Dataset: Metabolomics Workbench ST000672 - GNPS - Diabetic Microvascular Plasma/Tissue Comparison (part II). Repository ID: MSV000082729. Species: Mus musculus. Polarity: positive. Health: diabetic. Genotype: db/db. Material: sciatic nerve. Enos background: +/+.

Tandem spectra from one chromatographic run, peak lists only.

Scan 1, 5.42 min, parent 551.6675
533.4718 = 89
184.0724 = 52
161.0876 = 195
147.0689 = 47
88.1129 = 1000
59.0635 = 575

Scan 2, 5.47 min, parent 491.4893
491.4911 = 1000
474.4583 = 43
431.3307 = 22
418.4042 = 64
392.2823 = 23
335.3351 = 22
166.0969 = 15
165.0879 = 29
149.0219 = 21
101.1158 = 125
100.1137 = 365
84.0891 = 17
83.0862 = 48
59.0645 = 14

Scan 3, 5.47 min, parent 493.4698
493.4716 = 1000
476.3033 = 61
448.3633 = 34
448.3529 = 21
433.4008 = 13
433.3641 = 21
420.3864 = 27
420.2350 = 45
364.1764 = 27
123.1163 = 24
103.1302 = 83
102.1290 = 366
101.1143 = 24
84.0814 = 13
58.0663 = 11

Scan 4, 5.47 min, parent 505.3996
505.3983 = 1000
488.4699 = 40
470.3551 = 79
432.4068 = 38
432.3769 = 129
432.3555 = 57
431.3788 = 57
384.9859 = 54
149.0202 = 50
123.1181 = 122
115.0878 = 20
88.1117 = 43
59.0625 = 529

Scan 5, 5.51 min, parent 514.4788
514.4760 = 1000
479.4008 = 66
454.3710 = 37
452.4107 = 83
413.2625 = 44
329.1998 = 82
88.1136 = 322

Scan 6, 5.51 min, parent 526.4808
526.4742 = 1000
509.4598 = 48
509.4104 = 72
485.3800 = 105
485.3546 = 35
439.2442 = 67
327.1869 = 134
133.0886 = 49
100.1132 = 312
88.1136 = 30

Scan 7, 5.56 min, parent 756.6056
756.6018 = 1000
754.1221 = 15
738.5928 = 10
724.5142 = 32
721.6248 = 16
698.5501 = 72
697.4815 = 50
696.4509 = 12
680.5444 = 249
630.5079 = 18
615.4719 = 24
602.5328 = 10
576.5610 = 10
573.4813 = 52
536.5165 = 9
536.5017 = 16
518.4921 = 85
502.2941 = 23
500.4863 = 19
476.2760 = 30
361.2733 = 18
262.2516 = 41
186.0766 = 21
185.0757 = 44
184.0718 = 207
59.0628 = 33

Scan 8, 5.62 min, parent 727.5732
727.5655 = 1000
668.4286 = 128
667.4321 = 17
544.4382 = 76
543.4255 = 15
522.4513 = 21
184.0716 = 335
146.9802 = 17

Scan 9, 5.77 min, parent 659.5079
642.5414 = 114
642.5139 = 294
601.4961 = 73
601.4518 = 538
594.3830 = 73
583.4620 = 108
583.4427 = 292
558.4513 = 71
510.4737 = 236
510.4500 = 169
509.4536 = 112
496.4602 = 44
496.4402 = 89
471.3975 = 1000
471.3682 = 43
414.2985 = 162
400.2757 = 60
386.2458 = 78
376.2576 = 969
358.2561 = 358
358.2478 = 57
311.0469 = 105
302.1833 = 104
286.2489 = 67
285.2360 = 51
269.1529 = 49
261.1267 = 113
59.0642 = 199

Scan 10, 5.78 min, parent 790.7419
605.5386 = 1000
604.5359 = 224
603.5322 = 164
369.3508 = 43

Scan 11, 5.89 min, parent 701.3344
683.5642 = 698
521.5169 = 176
521.5013 = 103
520.5090 = 71
265.2759 = 115
264.2698 = 136
184.0728 = 1000
124.9997 = 31

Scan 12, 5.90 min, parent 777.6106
777.6025 = 1000
719.5386 = 58
592.5345 = 573
591.5350 = 68
184.0723 = 133

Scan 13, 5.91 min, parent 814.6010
756.5490 = 372
673.5138 = 80
629.5448 = 1000
628.5344 = 66
627.5322 = 49
184.0726 = 104

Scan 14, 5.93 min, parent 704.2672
702.3292 = 39
686.5653 = 74
185.0759 = 287
184.0734 = 1000
125.0004 = 62

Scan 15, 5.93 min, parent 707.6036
705.2803 = 55
186.0780 = 35
185.0764 = 290
184.0734 = 1000
125.0000 = 41

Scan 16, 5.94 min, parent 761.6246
759.1584 = 36
703.5727 = 1000
620.4860 = 30
604.5394 = 47
576.5059 = 61
185.0761 = 129
184.0735 = 961

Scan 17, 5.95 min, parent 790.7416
649.5117 = 153
605.5401 = 1000
604.5361 = 186
603.5329 = 143
404.3883 = 102
369.3516 = 265
184.0733 = 42

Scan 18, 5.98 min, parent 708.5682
706.2783 = 57
579.5210 = 65
186.0771 = 190
185.0755 = 395
184.0726 = 1000
124.9995 = 39

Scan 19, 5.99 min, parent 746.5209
746.5238 = 1000
728.5197 = 30
605.4908 = 121
561.5198 = 42
549.4777 = 24
508.2821 = 18
506.2890 = 21
436.2697 = 15
408.2467 = 30
386.2452 = 17
385.2742 = 260
362.2452 = 121
361.2738 = 24
359.2594 = 18
339.2896 = 432
311.2583 = 59
310.2742 = 71
264.2701 = 17
185.0765 = 14
184.0737 = 78

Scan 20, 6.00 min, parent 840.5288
782.5652 = 104
760.6288 = 31
699.5227 = 83
655.5589 = 1000
654.5521 = 112
653.5439 = 76

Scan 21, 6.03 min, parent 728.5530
726.1957 = 66
710.5789 = 31
669.4433 = 1000
587.4949 = 140
545.4529 = 626
523.4689 = 304
390.2759 = 40
339.2898 = 73
308.2950 = 44
146.9810 = 144

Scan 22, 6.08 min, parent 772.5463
772.5377 = 1000
754.5298 = 21
631.5083 = 62
587.5394 = 37
508.2831 = 15
506.2879 = 14
434.2656 = 29
388.2613 = 92
387.2846 = 18
385.2739 = 184
339.2897 = 392
336.2879 = 69
184.0727 = 16

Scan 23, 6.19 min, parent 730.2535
712.5673 = 238
589.5056 = 82
550.5185 = 73
532.5057 = 65
310.3095 = 88
308.2933 = 106
185.0755 = 113
184.0726 = 1000

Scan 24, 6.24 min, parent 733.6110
731.2169 = 118
185.0753 = 442
184.0729 = 1000
125.0003 = 105
86.0985 = 38

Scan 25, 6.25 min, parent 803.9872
786.5391 = 103
785.6301 = 144
784.5931 = 309
783.5900 = 164
783.5558 = 226
782.5759 = 282
782.5374 = 41
758.6122 = 61
758.5658 = 311
745.4784 = 60
716.5135 = 59
641.6486 = 130
641.6093 = 37
623.6159 = 55
623.5813 = 71
621.4855 = 110
618.5496 = 301
606.5650 = 72
605.5932 = 154
605.5601 = 145
605.5242 = 154
604.5389 = 169
587.5489 = 151
521.2985 = 67
520.3218 = 134
413.2751 = 60
339.2902 = 108
184.0735 = 1000

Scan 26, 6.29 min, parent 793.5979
652.5258 = 119
608.5574 = 1000
607.5546 = 299
606.5507 = 366
605.5470 = 41
184.0724 = 43

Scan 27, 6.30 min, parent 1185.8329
1185.8239 = 170
792.5674 = 48
791.5566 = 503
790.5518 = 1000
783.5862 = 58
782.5767 = 41
650.5175 = 38
649.5198 = 56
606.5518 = 417
605.5460 = 875

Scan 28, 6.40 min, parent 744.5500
744.5591 = 1000
726.5840 = 980
629.5375 = 54
603.5283 = 827
602.5169 = 47
582.5422 = 78
575.5001 = 46
564.5316 = 403
548.5359 = 47
546.5217 = 342
534.5201 = 76
264.2673 = 200
252.2674 = 32
184.0719 = 63

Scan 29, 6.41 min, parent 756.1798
754.5250 = 201
754.1653 = 34
754.1201 = 34
753.5812 = 111
738.5856 = 712
732.5568 = 120
731.5978 = 64
721.4479 = 48
615.5226 = 62
601.5101 = 33
597.4813 = 31
594.5356 = 41
576.5348 = 206
575.4973 = 49
572.4665 = 33
570.5054 = 40
558.5219 = 199
262.2538 = 57
185.0744 = 56
184.0719 = 1000

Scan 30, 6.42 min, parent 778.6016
760.6069 = 261
720.5480 = 693
637.5162 = 1000
605.5479 = 136
598.5545 = 127
593.5403 = 50
580.5387 = 31
262.2519 = 65
184.0722 = 352
